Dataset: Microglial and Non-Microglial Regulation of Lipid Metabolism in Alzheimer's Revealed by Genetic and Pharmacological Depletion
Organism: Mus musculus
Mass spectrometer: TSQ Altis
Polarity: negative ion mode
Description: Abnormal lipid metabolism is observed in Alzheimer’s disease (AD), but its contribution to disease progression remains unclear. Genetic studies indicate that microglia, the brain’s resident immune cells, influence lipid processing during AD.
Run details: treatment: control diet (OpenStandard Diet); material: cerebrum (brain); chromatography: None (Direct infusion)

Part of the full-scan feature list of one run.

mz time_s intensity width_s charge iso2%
883.2 45 8.0e4 5 - -
622.4 45 7.4e4 6 - -
989.0 45 5.9e4 11 1 -
819.5 45 5.5e4 15 - -
946.9 45 5.3e4 4 - -
990.6 45 4.7e4 6 - -
917.0 45 4.0e4 10 - -
818.0 45 3.9e4 7 - -
956.2 45 3.6e4 11 - -
833.1 46 8.4e4 4 - -
673.6 46 7.5e4 6 - -
724.1 46 7.3e4 11 - -
695.6 46 6.2e4 8 - -
808.1 46 5.1e4 10 - -
868.6 46 4.6e4 11 - -
869.5 46 4.3e4 12 - -
962.3 46 4.1e4 13 - -
671.4 47 7.8e4 11 - -
809.0 47 7.5e4 6 - -
784.8 47 7.5e4 10 - -
718.8 47 6.8e4 21 - -
859.6 47 5.9e4 18 - -
855.9 47 5.3e4 9 - -
801.1 47 5.1e4 6 - -
928.3 47 5.1e4 17 - -
868.1 47 3.9e4 8 - -
970.1 47 3.8e4 6 - -
894.7 47 3.5e4 9 - -
810.3 47 9.0e4 14 - -
647.8 47 6.3e4 10 - -
672.7 47 5.9e4 16 - -
942.1 47 5.6e4 10 - -
644.3 47 5.4e4 7 - -
882.2 47 4.9e4 9 - -
948.9 47 4.7e4 10 - -
928.8 47 4.2e4 3 - -
995.4 47 4.1e4 9 - -
946.3 47 4.1e4 20 - -
941.2 47 3.2e4 4 - -
646.8 48 9.1e4 7 - -
807.6 48 7.4e4 11 - -
619.8 48 7.2e4 5 - -
876.5 48 6.9e4 7 - -
827.7 48 6.4e4 12 - -
668.2 48 6.3e4 10 - -
761.7 48 6.1e4 17 - -
892.6 48 5.5e4 16 - -
773.1 48 5.4e4 10 - -
652.7 48 4.8e4 7 - -
815.1 48 4.5e4 11 - -
986.0 48 4.1e4 15 - -
919.3 48 3.7e4 12 - -
613.0 49 8.2e4 14 - -
992.4 49 6.9e4 7 - -
721.0 49 6.7e4 25 - -
843.8 49 6.5e4 7 - -
717.9 49 6.4e4 18 - -
909.8 49 5.9e4 5 - -
717.3 49 5.1e4 10 - -
955.7 49 4.1e4 13 - -
852.0 49 4.0e4 9 - -
797.0 50 7.6e4 11 - -
964.6 50 6.5e4 7 - -
860.4 50 6.3e4 6 - -
857.6 50 5.9e4 17 - -
944.4 50 4.9e4 6 - -
988.5 50 4.1e4 7 - -
601.3 51 8.7e4 6 - -
742.5 51 7.8e4 12 - -
680.8 51 6.4e4 9 - -
912.4 51 6.1e4 8 - -
725.7 51 5.7e4 11 - -
691.2 51 5.3e4 7 - -
998.8 51 4.9e4 14 - -
724.9 51 7.5e4 17 - -
683.5 51 6.6e4 10 - -
925.7 51 6.4e4 2 - -
812.6 51 6.4e4 13 - -
817.5 51 5.4e4 3 - -
649.2 51 5.3e4 6 - -
630.1 52 6.9e4 11 - -
832.2 52 6.9e4 7 - -
700.9 52 6.9e4 13 - -
943.1 52 6.1e4 6 - -
653.2 52 5.2e4 18 - -
874.1 52 4.6e4 17 - -
880.0 52 4.5e4 8 - -
872.1 52 4.1e4 4 - -
999.4 52 3.6e4 9 - -
972.7 52 3.6e4 7 - -
981.4 53 4.6e4 6 - -
957.6 53 4.2e4 5 - -
768.1 54 7.6e4 8 - -
965.1 54 5.9e4 8 - -
929.9 54 4.2e4 9 - -
911.2 54 3.5e4 11 - -
764.9 55 7.2e4 10 - -
715.6 55 6.2e4 7 - -
718.5 55 5.6e4 3 - -
970.2 55 4.9e4 3 - -
675.0 55 6.9e4 7 - -
961.6 55 4.2e4 13 - -
982.1 55 3.8e4 11 - -
713.7 56 5.5e4 4 - -
998.2 56 5.4e4 30 - -
984.6 56 4.0e4 22 - -
648.6 57 6.1e4 13 - -
